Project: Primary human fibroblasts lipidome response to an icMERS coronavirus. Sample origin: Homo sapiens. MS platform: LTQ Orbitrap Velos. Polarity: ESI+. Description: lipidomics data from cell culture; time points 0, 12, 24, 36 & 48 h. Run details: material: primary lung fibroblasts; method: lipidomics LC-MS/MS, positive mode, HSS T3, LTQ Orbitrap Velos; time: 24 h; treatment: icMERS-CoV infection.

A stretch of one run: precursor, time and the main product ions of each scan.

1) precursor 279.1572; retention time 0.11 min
92.0209 11
106.0991 9
139.8255 10
149.0231 100
186.0920 13
219.0545 11
247.2956 12
268.7201 11

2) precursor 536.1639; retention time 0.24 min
147.0648 10
149.0446 70
221.0854 13
225.0408 12
281.0510 100
299.0616 81
326.9653 14
341.0221 10
344.9756 29
359.0264 12
415.0387 9
419.2122 7
426.1876 8
488.9450 7

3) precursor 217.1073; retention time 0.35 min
111.8980 4
129.0558 9
130.0135 10
145.1230 5
155.0589 62
157.0182 11
158.0300 10
173.0647 100
174.0929 8
176.0708 10
181.0952 5
182.9507 8
197.1182 4
199.0980 56

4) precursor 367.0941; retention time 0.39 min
168.1284 10
227.0849 4
282.0712 6
285.3237 3
295.1213 5
307.0695 4
308.0887 6
309.0622 100
323.0822 4
331.3113 4
340.0391 37
349.2448 17
350.2458 12

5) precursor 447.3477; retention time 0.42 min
99.1376 26
141.1503 75
148.9007 19
289.3091 88
307.1923 34
313.1743 17
319.9842 12
343.2015 18
363.0012 16
404.0713 19
429.3911 32
431.0709 100
431.9976 11
438.8766 18

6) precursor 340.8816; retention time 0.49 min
116.8955 4
128.9534 100
150.0387 3
164.9218 6
177.8974 3
234.9172 24
239.9795 3
265.0306 3
340.8840 12

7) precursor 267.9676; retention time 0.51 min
91.8952 3
113.0118 3
128.9535 100
179.0329 4
226.2075 3
227.9253 43
237.9205 15
267.9680 42

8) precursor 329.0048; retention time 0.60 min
98.9268 6
174.9818 10
177.0261 7
187.0417 4
209.0298 20
227.0461 4
239.1479 4
250.9811 23
251.9900 7
252.9874 100
255.1537 4
288.0612 4
311.3677 11
312.2353 8

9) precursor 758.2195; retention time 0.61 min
221.2828 12
281.0838 65
299.0970 20
341.1190 13
355.1805 26
359.1529 22
429.1853 100
503.1877 63
639.7295 20
655.2241 11
694.6387 11
700.8194 11
705.8075 12
722.2979 19

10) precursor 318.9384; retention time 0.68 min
126.9677 6
128.9075 7
167.0602 10
186.9560 15
191.1216 9
202.0624 8
208.9257 13
257.2580 6
258.9164 12
275.9776 17
291.2016 8
292.9096 8
300.9000 100
302.2723 13

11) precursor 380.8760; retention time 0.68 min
209.1301 11
219.2713 11
261.3110 12
262.9358 12
293.0615 11
295.0656 18
321.1263 29
326.9425 10
337.0900 39
353.3152 19
355.0454 18
363.0804 100
363.8168 17
372.0041 9

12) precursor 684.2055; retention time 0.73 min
221.0511 7
264.1865 5
280.9304 5
299.0710 4
341.1123 7
355.1509 28
429.0828 100
445.2201 4
635.9549 4
639.9785 10
641.0686 4
657.6832 5
666.4182 5
667.1652 7

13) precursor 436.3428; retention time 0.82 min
259.0866 6
306.2670 7
319.7827 7
351.9677 7
376.3610 12
377.1601 10
389.4672 8
391.3113 100
392.8293 16
394.2152 7
406.0200 8
410.8850 15
418.9769 19
420.0038 7

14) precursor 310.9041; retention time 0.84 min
123.0802 17
143.1138 9
145.1653 12
165.0468 15
171.2045 15
193.0070 10
205.2469 21
219.1765 28
227.0950 10
233.1396 19
237.2609 23
252.2460 30
275.3081 18
293.2439 100

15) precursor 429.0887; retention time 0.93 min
131.0249 12
205.0303 9
266.7918 10
269.1810 19
289.2521 10
318.8970 94
341.0350 100
342.1468 14
343.0250 11
359.0962 35
371.1673 27
385.1468 10
402.0145 37
411.2206 18

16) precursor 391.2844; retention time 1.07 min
71.0855 13
113.0654 23
148.9446 100
166.9423 23
261.2027 9
277.7827 3
279.2251 86
307.1310 3
347.8903 4

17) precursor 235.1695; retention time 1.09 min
109.1141 11
119.0455 6
128.8820 91
137.1158 7
146.9000 11
148.0488 6
179.0522 64
194.1259 10
199.9642 9
203.0632 6
207.1369 7
208.0318 21
217.0947 100
218.2036 12

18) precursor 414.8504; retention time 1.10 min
256.3105 30
267.1000 31
270.2705 33
283.1184 18
293.0579 19
327.2413 54
330.0815 40
333.1335 26
355.1803 51
372.3806 49
379.1604 59
397.1141 100
398.2223 22
405.8315 25

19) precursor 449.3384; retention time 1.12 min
201.0135 17
290.2372 25
335.2257 24
363.8972 15
374.8987 21
386.9647 33
388.0374 20
388.9610 64
404.9759 53
406.0994 22
430.9668 28
431.9759 23
433.2130 100
434.2311 35

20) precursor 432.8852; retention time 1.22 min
85.0346 9
194.9845 5
209.1102 7
210.9638 20
271.0071 12
313.3315 8
319.2186 13
321.0325 100
323.0602 47
342.2122 8
344.1673 12
390.4245 7
415.2461 63
416.4034 11

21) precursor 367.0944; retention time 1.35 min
306.7398 3
309.0024 100
310.0913 3
322.9781 10
331.3644 9
338.0598 5
340.1013 29
349.1688 15

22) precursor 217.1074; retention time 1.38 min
60.0188 3
111.1086 7
129.0988 5
130.0016 14
147.0062 6
155.0189 62
156.0303 9
157.1156 16
158.0736 14
159.0019 4
173.1689 60
175.9065 7
199.1871 100

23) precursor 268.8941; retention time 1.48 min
85.0726 7
124.9974 4
154.9381 3
176.9990 4
180.8968 6
191.1713 5
209.2218 10
210.2472 15
211.2053 12
223.1646 5
225.1602 6
233.1542 15
239.2549 5
251.0991 100

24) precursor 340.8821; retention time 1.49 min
108.9950 5
128.9040 20
135.1288 10
196.1992 6
209.0218 8
211.0945 14
255.9627 8
259.1071 6
261.0161 7
267.2665 9
274.0613 7
297.3395 7
311.2453 10
322.9568 100

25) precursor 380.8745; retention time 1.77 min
169.0059 27
239.1153 15
253.9663 21
265.1266 12
283.2156 15
305.1767 12
314.9248 13
323.3755 14
345.3543 17
354.0983 12
354.9447 40
362.7665 100
364.1661 13
372.2777 25

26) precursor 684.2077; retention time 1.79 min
221.2507 4
341.0879 16
355.1020 17
427.5017 3
429.1221 100
599.0880 3
600.0237 3
623.5322 5
666.6564 18
667.3576 10

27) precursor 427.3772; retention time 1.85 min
129.0389 17
185.0271 14
203.1546 7
269.1811 100
287.1534 24
295.1445 3
315.2853 15
329.0247 6
344.9438 3
357.2219 3
367.8883 3
409.0924 17

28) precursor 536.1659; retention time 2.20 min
149.0446 55
167.0560 7
201.8642 6
221.0838 10
242.0186 7
254.8715 7
281.0508 100
299.0615 73
341.0170 14
344.9782 15
359.0230 13
415.0363 44
459.8172 7
473.1588 7

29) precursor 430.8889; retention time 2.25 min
208.8550 10
211.0427 9
216.1963 8
276.9261 6
319.0643 30
320.9902 100
341.0933 22
342.1793 25
343.0613 34
373.0720 10
387.3890 17
395.4134 7
408.6820 10
413.4254 23

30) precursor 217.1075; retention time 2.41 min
101.0183 7
114.0900 3
155.0518 77
156.9133 15
158.0247 40
173.1094 56
175.1784 10
199.1175 100

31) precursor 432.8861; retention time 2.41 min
127.1137 7
212.9399 8
284.8178 6
300.1223 8
319.0341 20
320.9667 100
322.9190 75
347.9420 8
375.0797 9
407.1050 16
414.6781 20
415.3620 38
416.4135 17
424.8606 8

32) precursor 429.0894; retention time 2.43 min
98.9351 5
208.8753 12
270.3061 10
288.2889 6
318.9586 79
319.9715 12
341.0217 100
342.1237 6
359.1720 14
366.9261 6
371.0218 16
385.0741 5
403.0415 10
411.2246 14

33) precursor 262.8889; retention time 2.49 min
104.9124 9
129.0293 17
131.0219 18
132.0264 48
134.8779 11
164.8954 100
172.0681 16
189.1255 28
192.9168 5
201.0038 16
231.0637 9
245.2187 79
246.0979 5

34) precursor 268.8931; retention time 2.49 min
108.9969 12
111.0318 12
123.0294 10
146.9942 17
178.1016 8
186.0139 8
187.1111 13
194.9991 10
209.1226 16
210.2566 18
223.1699 17
227.2254 20
233.2516 26
251.2523 100

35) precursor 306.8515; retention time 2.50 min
133.0111 29
141.0704 18
185.1035 15
188.1852 16
203.1551 46
209.1654 12
220.1511 9
230.9815 31
247.0481 41
261.9125 9
262.8971 18
271.2497 23
288.1237 25
289.2652 100

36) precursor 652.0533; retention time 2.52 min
369.0809 18
412.2138 8
416.0949 58
449.1192 100
530.8751 11
540.0871 9
558.4432 13
567.0730 13
578.2660 16
590.2424 10
592.0830 28
608.5936 10
634.2276 15
635.5219 31

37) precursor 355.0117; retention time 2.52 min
142.9622 17
175.1794 22
179.1294 13
211.2465 13
235.2538 14
251.0928 20
266.9630 12
271.0198 24
295.1732 24
309.0664 12
311.0392 27
323.3681 18
325.1958 13
337.0370 100

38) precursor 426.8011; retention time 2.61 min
129.0232 8
185.1378 14
253.3105 4
269.2106 100
287.2974 18
297.0158 11
306.9562 13
309.2431 5
315.1887 13
383.2229 6
399.4172 4
408.2436 11
409.2142 24
418.3149 10

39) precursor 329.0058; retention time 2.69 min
167.1386 5
175.0514 9
177.0033 8
182.9765 6
250.9743 59
252.9666 100
255.2696 8
268.3306 7
269.2490 11
271.1602 6
283.3146 5
284.2373 17
297.2788 5
311.1914 60

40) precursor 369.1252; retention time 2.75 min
116.0705 10
160.0427 40
161.0463 24
162.0384 100
176.0705 9
203.0815 7
208.0966 9
217.0642 13
218.0678 12
219.0592 44
222.0373 16
234.0581 6
236.0523 7
337.1028 28

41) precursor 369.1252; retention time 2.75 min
115.9454 3
159.9853 34
161.0103 24
161.9809 100
208.0627 19
209.0312 5
210.0667 6
234.0057 7
337.1537 23

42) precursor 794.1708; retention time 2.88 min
350.0749 16
428.0067 8
429.0565 100
503.0222 5
544.1104 11
587.4869 3
588.1655 23
642.1480 7
716.0807 25
717.3071 3
718.3708 5
719.3998 10
720.2565 62
749.4635 10

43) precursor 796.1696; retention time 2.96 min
352.2191 17
429.3047 19
430.2444 15
431.1814 100
588.3061 12
590.0880 27
627.3037 14
716.5607 12
720.7115 13
722.1491 82
751.6266 15
761.6004 15
778.9345 13
779.6945 50

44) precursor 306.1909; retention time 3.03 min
97.1087 16
115.0994 23
125.0387 35
143.0428 23
169.0945 24
215.1429 26
225.2089 14
232.1116 86
243.1654 83
260.2662 16
261.1439 50
274.1876 26
288.1879 100
289.1316 98

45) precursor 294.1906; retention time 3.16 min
99.0467 8
101.0145 41
121.0037 17
123.0382 33
131.0340 4
141.0840 3
181.0658 34
220.1268 30
231.0696 100
249.0374 4
258.2953 4
259.1402 3
276.2150 84
277.2499 9

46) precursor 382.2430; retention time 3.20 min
85.0669 7
97.0391 8
99.0354 6
101.0430 8
130.9950 8
269.1818 6
285.2175 11
294.2219 9
303.2181 5
308.3217 33
319.2540 17
337.3554 15
364.2123 100
365.2382 13

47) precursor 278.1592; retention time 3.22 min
95.0539 4
97.1337 3
137.1332 5
181.1293 9
196.9419 3
215.0969 100
233.1855 4
243.1533 7
250.1624 3
260.2344 27
261.1537 11

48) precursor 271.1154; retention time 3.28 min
104.9920 25
105.9954 3
106.9963 10
123.0415 19
125.0208 9
128.9534 4
132.9874 3
137.0573 14
181.0833 2
189.0498 16
197.0785 78
271.1147 100

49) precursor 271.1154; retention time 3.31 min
83.0573 3
122.9542 14
124.9952 10
136.9771 29
139.0518 3
179.1006 3
181.1100 7
186.9936 5
188.9542 19
197.0292 100
239.1258 4
253.1809 6

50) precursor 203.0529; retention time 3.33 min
125.0940 7
129.0724 19
130.9837 11
131.9458 14
142.0726 15
143.0459 86
143.9642 28
144.9380 10
157.0323 19
160.9984 7
171.0414 83
175.0298 15
185.0824 75
186.0366 100

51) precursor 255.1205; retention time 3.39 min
122.9525 63
136.9630 35
169.1272 4
173.0428 5
176.1158 4
177.1164 4
180.1187 5
181.1141 100
195.1185 19
197.1089 5
209.0422 16
219.1454 7
237.2136 51

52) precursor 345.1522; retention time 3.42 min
123.1018 27
128.9864 8
137.0997 26
187.0435 8
197.1774 57
197.7794 7
202.8969 8
213.1214 26
255.2579 21
271.0984 100
285.2028 23
288.1993 11
315.0721 14
327.3181 35

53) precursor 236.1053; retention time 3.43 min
97.0883 7
150.0317 1
177.0553 1
178.0628 12
219.1021 18
236.1048 100

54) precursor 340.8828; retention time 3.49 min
128.9536 100
162.0502 4
234.9182 29
340.8821 12

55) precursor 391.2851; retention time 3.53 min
113.0428 29
148.9255 91
166.9182 19
261.0857 12
279.1159 100

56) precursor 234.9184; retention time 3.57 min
116.0197 4
128.9496 18
131.0938 15
134.0426 12
137.0065 8
163.1210 11
175.1277 33
179.1548 100
193.1240 12
207.1732 12
217.0448 88
217.8385 17

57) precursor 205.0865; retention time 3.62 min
121.0216 7
148.9983 69
162.9231 100
163.8470 22
187.1176 27

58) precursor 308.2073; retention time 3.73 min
127.0795 17
164.9337 13
174.0582 52
177.0568 14
185.1304 22
216.1583 17
227.0323 12
245.1633 17
248.1900 10
263.0487 57
265.0883 17
290.2487 100
291.1307 57
291.8749 28

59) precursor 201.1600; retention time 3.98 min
74.0389 100
102.0246 17
110.9882 10
123.1410 9
128.1694 9
138.1095 82
140.0743 6
156.0797 53
157.0491 6
159.0339 8
168.1207 40
171.1232 20
183.0407 51
184.1776 22

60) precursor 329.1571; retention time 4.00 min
122.9428 13
136.9399 33
137.9553 6
164.9615 5
181.0426 16
182.9966 29
195.0437 22
197.0153 39
237.0911 4
239.0321 8
251.0071 7
253.0009 13
255.0684 100
271.1469 4

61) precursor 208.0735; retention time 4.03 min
81.0190 16
108.9868 12
126.0275 83
128.0595 8
130.9778 18
146.0905 11
164.2101 47
165.9977 5
178.1702 16
190.1701 100
191.2200 28

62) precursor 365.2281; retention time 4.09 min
97.0358 14
110.1417 15
115.0334 14
124.0546 13
157.1156 10
170.0610 19
209.0804 10
252.2325 19
265.1793 15
268.2016 19
302.3499 50
306.2002 13
307.3106 75
347.2900 100

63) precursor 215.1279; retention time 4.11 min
74.0786 12
82.0339 17
95.0650 12
97.0025 100
99.0892 35
115.1253 8
121.0902 26
123.0414 56
137.1107 8
155.1289 40
156.0873 13
157.0330 10
181.1564 15
197.0172 25

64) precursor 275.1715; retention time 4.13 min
171.1709 10
201.0751 7
212.1893 8
217.1000 6
219.2255 9
228.2038 11
229.2137 10
230.2728 8
240.2142 16
241.2671 5
243.1985 9
257.1131 48
258.2173 100
259.2328 5

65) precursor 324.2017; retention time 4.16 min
173.1499 22
221.1305 15
222.1270 23
239.2123 15
240.1501 100
264.1876 19
265.0792 39
267.1893 23
271.2590 14
278.2100 21
279.1293 41
289.2197 32
306.2703 48
307.3502 34

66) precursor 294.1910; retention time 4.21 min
98.9544 9
100.9909 37
121.0064 18
123.0475 37
131.1002 8
140.9887 5
181.0772 27
213.1159 8
220.1167 37
231.0276 100
236.1777 8
249.2099 21
276.1551 89
277.2340 14

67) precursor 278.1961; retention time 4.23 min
123.0629 4
181.0965 16
215.0760 100
233.1017 3
260.1989 17
261.1213 7

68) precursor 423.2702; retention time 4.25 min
137.0481 15
192.1214 22
242.1436 13
329.2389 35
341.6660 31
342.3600 23
349.0978 21
360.0800 23
363.2885 36
365.3371 81
379.2245 21
405.4126 100
406.3548 55
414.9174 64

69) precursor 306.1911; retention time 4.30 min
124.9373 11
138.9388 16
167.1425 11
168.9635 73
185.0734 19
186.9515 100
197.1418 10
215.1411 23
243.0144 15
261.0861 70
274.1156 17
278.1763 8
288.1768 24
289.1920 37

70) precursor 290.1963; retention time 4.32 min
99.0834 14
127.0049 55
154.9119 11
167.1389 20
185.2088 32
216.1737 24
216.8039 12
227.2053 93
237.2102 12
245.1861 75
255.1766 31
258.2519 18
272.3088 75
273.2260 100

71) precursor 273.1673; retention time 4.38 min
137.1319 14
140.0938 16
143.0824 10
183.1267 10
192.8729 10
197.1441 9
201.1697 8
213.2216 12
217.1573 9
226.9240 21
228.2771 12
231.2615 16
255.2507 66
256.1562 100

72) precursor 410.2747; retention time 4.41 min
97.0685 16
99.0091 20
101.0336 14
115.0664 15
123.0367 45
140.9743 41
165.1186 19
181.0742 12
295.1806 34
313.3371 15
329.2633 65
347.2076 58
365.1559 18
392.3831 100

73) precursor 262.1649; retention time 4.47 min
101.0425 7
111.0008 10
115.0484 9
167.1170 9
185.0480 18
188.1888 11
205.0341 10
206.2272 11
217.1686 90
221.2003 7
227.0298 90
230.2774 12
244.2734 28
245.1335 100

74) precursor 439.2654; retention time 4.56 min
122.9797 14
196.1499 11
210.1435 48
213.1379 11
227.2022 12
244.2034 10
351.2257 9
365.2534 11
379.2942 24
381.2064 22
383.3732 25
395.1672 11
421.3568 100
422.4049 25

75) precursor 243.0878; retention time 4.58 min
114.9626 4
137.1186 8
138.1606 21
155.0470 14
167.1664 6
169.2116 6
183.1739 100
189.1817 4
197.1691 13
199.0756 6
207.1183 15
211.0959 5
225.2533 63
226.2428 35

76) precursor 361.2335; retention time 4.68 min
123.0355 27
137.0493 33
181.0474 34
197.1026 50
211.2097 55
213.1521 84
255.1614 51
269.1823 35
271.2183 38
287.2052 100
298.2878 31
305.2625 24
316.2565 32
343.2945 24

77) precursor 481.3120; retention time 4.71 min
123.0394 23
156.9870 50
181.1338 22
341.1023 16
349.1996 20
353.2347 18
361.3011 23
369.3101 52
387.2218 99
405.1426 100
421.2048 16
422.3737 16
423.2686 55
463.2479 57

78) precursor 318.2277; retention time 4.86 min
94.9979 9
97.0724 18
98.9775 8
109.1033 7
122.9887 19
136.9309 18
154.9565 7
156.9839 11
179.0534 17
255.0662 100
273.1227 25
283.0915 9
300.1574 19
301.1673 29

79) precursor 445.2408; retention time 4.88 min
137.0002 9
181.0675 22
183.1404 10
195.0432 65
197.1978 9
239.0741 12
253.1583 54
255.1946 9
297.1314 9
311.1835 39
313.2245 28
371.2673 100
385.2755 23
429.2588 56

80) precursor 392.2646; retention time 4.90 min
96.9934 30
99.0239 37
113.0753 31
123.0252 23
149.0363 29
157.0422 18
279.2506 33
280.2337 43
295.0892 40
311.2607 38
318.3810 25
329.1995 100
347.3657 21
374.2702 64

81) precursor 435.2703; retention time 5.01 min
209.1570 19
322.8643 38
325.0248 33
329.2756 19
354.1758 24
361.2221 28
372.0157 24
375.2328 21
376.4392 27
377.2834 23
390.3098 19
400.3083 18
417.3225 100
418.3575 42

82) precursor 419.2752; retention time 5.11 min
123.0379 22
197.0466 33
211.0882 19
213.0823 21
255.1170 36
267.2120 20
271.1260 66
287.1109 38
327.2881 32
345.1894 100
356.3900 23
361.4453 46
374.2284 21
401.1881 46

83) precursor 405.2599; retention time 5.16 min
111.0299 7
113.0399 8
122.9756 16
183.1478 8
207.1632 8
225.1304 18
291.3236 8
304.1902 100
309.2806 36
325.1971 57
343.1544 99
361.2907 8
388.2997 29
389.2953 16

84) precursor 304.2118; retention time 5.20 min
139.0876 8
155.0678 10
181.1691 10
198.9053 11
201.0222 16
220.0529 9
221.1453 9
230.1745 17
241.2596 23
259.0312 100
269.2969 16
273.1658 19
286.2698 54
287.1767 64

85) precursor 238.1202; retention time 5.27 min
98.0962 13
156.1383 100
180.0785 18
238.1204 47

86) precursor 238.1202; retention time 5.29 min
156.0635 100
180.0155 17
220.1484 11

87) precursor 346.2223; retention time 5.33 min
137.0872 17
151.1755 13
184.0347 18
216.1441 13
225.1900 13
265.2166 20
283.1824 90
286.2233 34
300.7032 18
301.3277 100
311.2899 19
314.3307 24
328.2792 40
329.2438 71

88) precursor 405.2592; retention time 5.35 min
238.1800 24
257.1982 19
265.1398 28
304.1994 75
326.2650 18
329.3094 26
331.2159 18
341.3026 33
342.3550 47
345.3684 31
360.3049 20
373.3380 24
387.2478 100
388.2946 49

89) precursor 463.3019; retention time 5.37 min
171.1160 24
172.1051 34
181.0967 10
256.2756 10
305.1351 67
306.0882 13
327.1735 41
341.2865 11
389.2643 17
400.4133 15
403.3389 21
445.3380 29
446.2853 100
454.7439 11

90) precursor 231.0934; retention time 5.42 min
83.0332 5
85.0063 14
123.0894 8
142.9696 10
163.0650 10
171.1978 5
175.1032 100
185.2184 63
187.0873 28
188.0125 8
189.1177 33
199.2150 8
203.1161 96
214.1270 18

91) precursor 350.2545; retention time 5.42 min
209.1220 12
215.9955 13
255.0646 13
282.0055 15
292.2014 100
320.1667 13
347.0492 14
